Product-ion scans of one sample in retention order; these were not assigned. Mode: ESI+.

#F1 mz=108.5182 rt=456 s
88.0045	10
91.9408	9
97.0109	100
98.0025	11
106.0148	25
107.0127	11

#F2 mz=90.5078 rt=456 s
78.9983	100
88.0040	84
88.5037	34

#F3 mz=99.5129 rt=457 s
78.9984	12
79.9977	6
81.0339	5
82.0713	5
87.9573	7
88.0041	64
89.0027	22
97.0100	100
97.9560	5
98.0072	22

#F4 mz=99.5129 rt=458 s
78.9970	7
88.0052	44
89.0031	10
93.0017	4
94.0008	3
94.0285	3
96.0072	4
97.0104	100
98.0069	8

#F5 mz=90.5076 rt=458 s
78.9991	100
84.9469	65
88.0055	100

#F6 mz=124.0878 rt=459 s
77.0406	9
80.0478	7
81.0694	9
83.0487	7
98.9619	8
115.9610	13
116.9732	28
124.0860	100

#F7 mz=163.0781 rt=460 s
82.0775	12
105.0335	100
118.9811	15
121.9581	11
126.9678	12
145.0056	14
153.9516	10
163.0791	33

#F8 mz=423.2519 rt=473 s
159.0013	33
173.0116	22
181.0512	34
189.0100	32
339.1883	33
341.2006	35
359.2123	96
377.2260	100
379.2196	28
395.2357	48

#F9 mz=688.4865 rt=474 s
81.0322	26
117.0920	100
157.1069	82
175.1331	93
227.1240	27
312.1628	28
389.2478	45
447.2856	63
506.3486	27
563.3703	27

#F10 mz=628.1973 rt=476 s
223.0667	75
225.0446	47
267.0015	34
285.0109	31
297.0847	39
299.0637	68
355.0705	85
356.0736	58
371.1037	100
372.1048	30

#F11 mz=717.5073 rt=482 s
99.0805	49
117.0912	68
157.1055	41
157.1268	39
175.1322	91
186.1232	100
389.2579	86
448.2962	50
505.3417	41
621.4113	57

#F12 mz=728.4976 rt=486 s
108.0837	7
117.0908	7
157.1167	6
175.1323	10
313.1959	7
389.2501	8
447.3047	5
563.3715	4
679.4580	5
728.5015	100

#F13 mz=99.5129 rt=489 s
79.0002	15
79.9953	9
88.0035	51
92.9463	7
97.0113	100
97.0730	5
98.0065	22

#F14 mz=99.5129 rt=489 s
79.0014	30
84.9986	16
88.0048	100
89.0033	15
97.0080	58

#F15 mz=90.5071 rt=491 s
79.9896	36
88.0043	100

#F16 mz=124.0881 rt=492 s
83.0602	9
84.9459	9
107.0600	7
112.9585	7
115.9633	7
116.9736	20
124.0895	100

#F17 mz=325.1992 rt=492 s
125.0216	54
194.8704	44
210.8883	26
229.0703	27
243.8870	26
253.8428	31
261.8922	72
263.8939	28
279.9093	100
290.1816	36

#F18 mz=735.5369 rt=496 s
87.0432	36
99.0813	43
108.0869	100
115.0745	40
117.0916	72
137.1080	77
157.1244	25
166.1280	45
175.1347	67
233.1749	45

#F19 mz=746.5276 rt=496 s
117.0919	64
175.1340	73
186.1243	80
215.1470	65
389.2525	100
447.2932	53
505.3319	57
563.3843	64
679.4554	42
744.8445	47

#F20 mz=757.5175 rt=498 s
81.0699	4
117.0903	3
186.1225	4
206.9212	2
221.0929	2
435.3009	3
447.2961	3
535.2751	2
621.4258	3
757.5186	100

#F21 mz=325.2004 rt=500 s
81.0699	30
85.1018	38
141.9867	42
233.8994	29
243.8870	45
261.8981	43
262.8955	29
263.8855	31
279.9087	50
325.2008	100

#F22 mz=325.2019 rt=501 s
81.0718	19
115.9633	19
192.8786	16
228.8950	17
233.8987	25
243.8900	31
261.8966	100
279.9100	29
294.1985	17
325.2050	51

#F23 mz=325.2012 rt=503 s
165.1660	18
230.8611	19
233.9013	69
243.8867	52
261.8946	100
263.8944	27
279.9070	27
284.9175	20
293.1812	27
325.1975	50

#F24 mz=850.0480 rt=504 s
227.9221	6
228.9089	12
245.9371	15
246.9198	11
319.9377	7
431.9457	6
675.9880	11
808.0020	100
809.0060	18
850.0412	10

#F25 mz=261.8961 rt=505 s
100.9589	61
115.9681	51
116.9721	74
192.8695	92
201.1120	55
228.8961	100
230.8724	57
235.8981	69
238.8921	64
243.8876	86

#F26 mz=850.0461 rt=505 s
115.0744	6
227.9229	7
246.9227	8
248.9207	12
271.9326	6
283.2659	15
335.9502	8
370.9819	6
675.9766	26
807.9993	100

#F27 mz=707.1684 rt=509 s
149.0447	11
167.0574	10
226.0454	13
281.0495	9
282.0479	11
365.1337	18
371.0984	13
373.1066	10
432.0909	9
707.1728	100

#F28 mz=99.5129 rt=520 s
88.0042	67
89.0028	21
97.0097	100
97.0480	6
98.0088	30

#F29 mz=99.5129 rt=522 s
78.9999	13
80.9400	6
83.9980	5
88.0049	61
89.0031	25
89.0612	7
93.1037	7
94.0002	6
97.0100	100
98.0096	21

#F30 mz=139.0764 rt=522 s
83.0409	5
95.0892	11
96.0476	7
98.9645	7
99.0585	5
116.9727	22
121.0695	4
121.9558	5
125.0563	4
139.0782	100

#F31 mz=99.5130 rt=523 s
78.9997	12
83.0852	8
83.9954	6
88.0045	80
89.0017	18
97.0105	100
98.0083	36

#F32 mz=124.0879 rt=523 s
116.9720	14
124.0870	100

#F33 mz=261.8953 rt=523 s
111.1192	63
115.9644	100
118.0728	88
174.8611	71
192.8833	80
195.8670	73
233.8806	94
240.0002	59
252.9150	69
260.2093	61

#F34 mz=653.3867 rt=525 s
140.0742	7
227.1392	8
258.1343	7
264.2744	21
282.2834	14
337.1050	38
632.6333	8
633.6389	12
650.4709	10
653.3890	100

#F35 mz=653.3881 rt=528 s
114.9733	7
121.1034	12
135.1199	7
205.1937	7
264.2733	31
299.1281	7
337.1079	83
338.1053	10
633.6403	8
653.3896	100

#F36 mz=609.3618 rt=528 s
246.1078	7
295.1147	7
396.3739	6
441.3085	6
537.2723	7
563.3740	6
593.3775	6
607.5006	7
607.6161	10
609.3617	100

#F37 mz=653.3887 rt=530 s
124.0889	5
199.1521	4
264.2744	6
265.2709	6
337.1094	49
338.1083	12
339.1100	6
524.3530	4
632.6300	7
653.3880	100

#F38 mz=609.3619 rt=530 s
97.0667	6
111.9595	6
140.0443	6
156.0752	6
229.0653	6
267.1684	11
272.1195	9
337.1068	6
441.2222	8
609.3625	100

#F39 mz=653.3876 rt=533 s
97.1037	7
155.0345	8
155.0988	6
264.2694	14
283.2721	6
337.1044	95
338.1098	16
368.3877	6
635.6513	6
653.3865	100

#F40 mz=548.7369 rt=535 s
101.0986	29
108.0866	100
115.0731	51
115.9642	18
117.0909	54
169.0479	17
175.1119	16
175.1362	22
425.9899	22
426.3154	16

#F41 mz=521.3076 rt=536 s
111.1188	11
122.0986	10
157.1013	9
183.0574	9
190.9048	11
210.0379	14
227.8587	9
319.1653	10
477.3936	9
521.3091	100

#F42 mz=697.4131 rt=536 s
121.0592	7
154.8038	7
165.1030	7
167.1416	6
237.1131	11
330.1532	6
359.1781	7
385.2163	6
450.8508	6
697.4139	100

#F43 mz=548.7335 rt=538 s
108.0862	57
115.0751	36
117.0914	100
118.0958	27
157.1203	40
166.1327	28
175.1376	47
234.1747	27
251.1294	27
286.1464	26

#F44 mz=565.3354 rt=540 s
117.0915	16
157.1060	9
244.1745	10
282.2867	20
299.3096	10
309.3274	10
310.3099	12
365.1377	7
409.2682	7
565.3356	100

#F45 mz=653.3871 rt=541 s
95.0841	7
149.0588	5
183.0534	5
264.2717	11
286.1002	5
315.1736	6
337.1119	49
338.1223	7
651.4773	5
653.3907	100

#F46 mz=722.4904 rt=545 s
251.0509	21
327.0785	48
383.1447	22
439.2082	45
495.2690	95
496.2714	38
607.3889	42
608.3960	33
663.4626	100
664.4606	58

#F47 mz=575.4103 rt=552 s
81.0298	53
87.0432	42
99.0804	39
108.0863	100
117.0912	74
137.1075	68
166.1281	50
186.1285	33
195.1476	30
447.2975	48

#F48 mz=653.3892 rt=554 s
82.0744	4
169.0896	5
186.1290	4
243.0924	4
284.3008	7
289.1599	5
337.1060	39
338.1104	19
563.2233	5
653.3878	100

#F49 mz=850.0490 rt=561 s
212.9182	7
227.9262	7
245.9369	21
246.9247	8
247.9347	6
265.2578	8
675.9844	16
808.0001	100
808.9988	13
810.0040	9

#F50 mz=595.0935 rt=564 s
81.0313	43
87.0441	32
99.0812	24
108.0867	100
117.0934	77
175.1347	45
186.1249	32
299.0624	34
310.3152	35
327.3356	26

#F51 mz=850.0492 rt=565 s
227.9289	8
228.9112	11
245.9407	7
265.2530	13
355.0684	7
371.1070	8
675.9768	9
808.0021	100
809.0074	17
850.0533	7

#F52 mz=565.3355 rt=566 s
264.2735	18
281.3008	4
282.2808	10
299.3032	5
310.3148	13
327.3431	5
328.3458	4
527.5013	5
544.5125	4
565.3346	100

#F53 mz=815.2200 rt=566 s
149.0426	56
225.0423	54
239.1001	88
267.0003	68
281.0528	58
285.0088	48
299.0637	100
301.0629	49
355.0680	81
356.0722	48

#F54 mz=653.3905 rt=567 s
199.0567	11
271.1492	7
287.1549	8
337.0699	6
337.1065	65
338.1141	8
650.4540	10
651.4323	9
651.5585	6
653.3885	100

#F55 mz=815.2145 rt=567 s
147.0667	37
149.0467	30
225.0432	39
239.0956	37
267.0032	36
281.0504	30
299.0631	100
300.0646	26
355.0725	98
356.0695	29

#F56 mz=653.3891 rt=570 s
227.0947	6
233.1920	4
254.1919	4
313.1628	4
314.1879	5
337.1056	29
338.1192	5
359.0391	6
369.1624	4
653.3861	100

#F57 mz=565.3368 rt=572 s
137.0562	5
281.2966	5
282.2777	7
287.1532	4
307.3109	5
308.3083	7
310.3149	15
327.3346	5
563.3337	6
565.3368	100

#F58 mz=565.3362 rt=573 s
155.0652	7
199.0593	9
227.0796	9
246.0785	7
248.9095	9
282.2951	12
308.2946	11
310.3142	12
470.2984	6
565.3381	100

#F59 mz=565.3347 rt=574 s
110.1028	4
127.0719	4
255.1425	4
281.2959	4
282.2805	11
295.0896	5
309.3087	4
310.3117	9
327.3416	5
565.3360	100

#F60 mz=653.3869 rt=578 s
117.0932	4
132.1045	5
168.8824	5
224.1582	5
265.2777	4
335.1345	4
337.1060	31
338.1121	6
339.1455	4
653.3837	100

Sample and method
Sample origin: Homo sapiens
MS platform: maXis
Extract: ethanol extraction
Clinical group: rotavirus vaccine non-responder
Material: stool
Recent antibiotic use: <6 months
Dataset: CMI - UVA Fecal Metabolomics 10.11.2018
